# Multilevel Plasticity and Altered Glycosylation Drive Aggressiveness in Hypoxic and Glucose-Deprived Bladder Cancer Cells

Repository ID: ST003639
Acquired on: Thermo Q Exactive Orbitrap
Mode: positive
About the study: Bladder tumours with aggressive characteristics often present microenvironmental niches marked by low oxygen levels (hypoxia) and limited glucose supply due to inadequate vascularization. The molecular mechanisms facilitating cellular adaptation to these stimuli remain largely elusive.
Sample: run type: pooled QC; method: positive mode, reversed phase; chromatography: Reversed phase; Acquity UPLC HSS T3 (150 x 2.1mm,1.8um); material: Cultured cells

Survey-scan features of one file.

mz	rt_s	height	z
113.960	1017	1.3e5	-
131.007	1017	1.2e5	-
277.898	1017	7.0e4	-
157.011	1018	8.4e4	-
130.982	1018	7.7e4	-
84.012	1018	6.9e4	-
130.972	1020	1.3e5	-
136.004	1020	1.2e5	-
136.038	1020	1.1e5	-
113.977	1020	9.3e4	-
120.028	1020	8.3e4	-
264.873	1020	7.8e4	-
139.020	1021	1.1e5	-
132.081	1022	7.1e4	-
110.060	1023	9.2e4	-
136.064	1026	2.5e5	-
113.997	1026	2.1e5	-
139.019	1026	8.9e4	-
229.893	1026	8.3e4	-
199.013	1026	6.3e4	-
136.017	1027	2.1e5	-
136.005	1027	1.4e5	-
183.138	1027	8.1e4	-
294.863	1027	5.8e4	-
195.993	1028	9.0e4	-
99.034	1028	6.9e4	-
119.961	1030	7.4e4	-
143.143	1030	7.3e4	-
115.968	1030	6.4e4	-
99.014	1031	3.5e5	-
162.055	1031	8.8e4	-
109.076	1031	6.5e4	-
132.975	1031	6.2e4	-
116.972	1032	7.0e4	-
258.897	1032	6.7e4	-
164.079	1034	8.2e4	-
179.118	1034	7.8e4	-
105.034	1034	7.8e4	-
528.498	1034	6.9e4	-
117.960	1035	9.1e4	-
178.991	1035	7.3e4	-
90.009	1036	2.1e5	-
113.960	1036	1.6e5	-
113.970	1036	1.0e5	-
167.982	1036	8.3e4	-
100.932	1036	6.3e4	-
160.972	1037	1.0e5	-
171.102	1039	8.1e4	-
292.060	1039	6.6e4	-
113.967	1040	3.6e5	-
130.971	1040	1.8e5	-
113.997	1040	1.7e5	-
113.970	1040	1.4e5	-
139.094	1040	6.8e4	-
139.019	1041	1.0e5	-
157.011	1041	8.0e4	-
104.043	1041	7.9e4	-
109.011	1041	7.5e4	-
141.965	1042	1.7e5	-
115.539	1042	1.0e5	-
219.113	1042	8.2e4	-
179.143	1042	7.9e4	-
158.012	1042	7.8e4	-
242.034	1044	8.3e4	-
175.112	1044	7.8e4	-
135.980	1045	2.1e5	-
113.932	1045	1.8e5	-
281.165	1045	8.3e4	-
165.127	1045	8.0e4	-
273.893	1045	6.7e4	-
199.013	1045	6.2e4	-
120.028	1046	8.4e4	-
120.019	1046	7.6e4	-
106.943	1046	7.6e4	-
130.961	1049	9.4e4	-
119.029	1050	8.4e4	-
99.014	1051	3.9e5	-
88.024	1051	8.6e4	-
121.008	1051	8.5e4	-
100.084	1051	8.0e4	-
98.516	1053	9.2e4	-
179.072	1053	6.7e4	-
141.954	1054	8.6e4	-
259.050	1054	7.5e4	-
105.034	1054	7.5e4	-
130.971	1055	9.7e4	-
218.024	1055	7.5e4	-
83.061	1055	7.4e4	-
132.976	1055	7.2e4	-
113.977	1056	1.2e5	-
207.985	1056	7.2e4	-
251.914	1056	6.4e4	-
111.039	1058	1.1e5	-
106.992	1058	6.8e4	-
136.038	1059	1.3e5	-
130.972	1059	8.4e4	-
106.008	1059	6.2e4	-
196.069	1060	6.5e4	-
109.011	1061	9.1e4	-
239.966	1061	7.5e4	-
102.948	1061	6.6e4	-
109.076	1061	6.6e4	-
136.016	1063	2.5e5	-
112.023	1065	8.9e4	-
290.912	1065	7.3e4	-
237.116	1068	7.9e4	-
136.084	1068	7.3e4	-
100.932	1072	6.6e4	-
182.992	1073	6.5e4	-
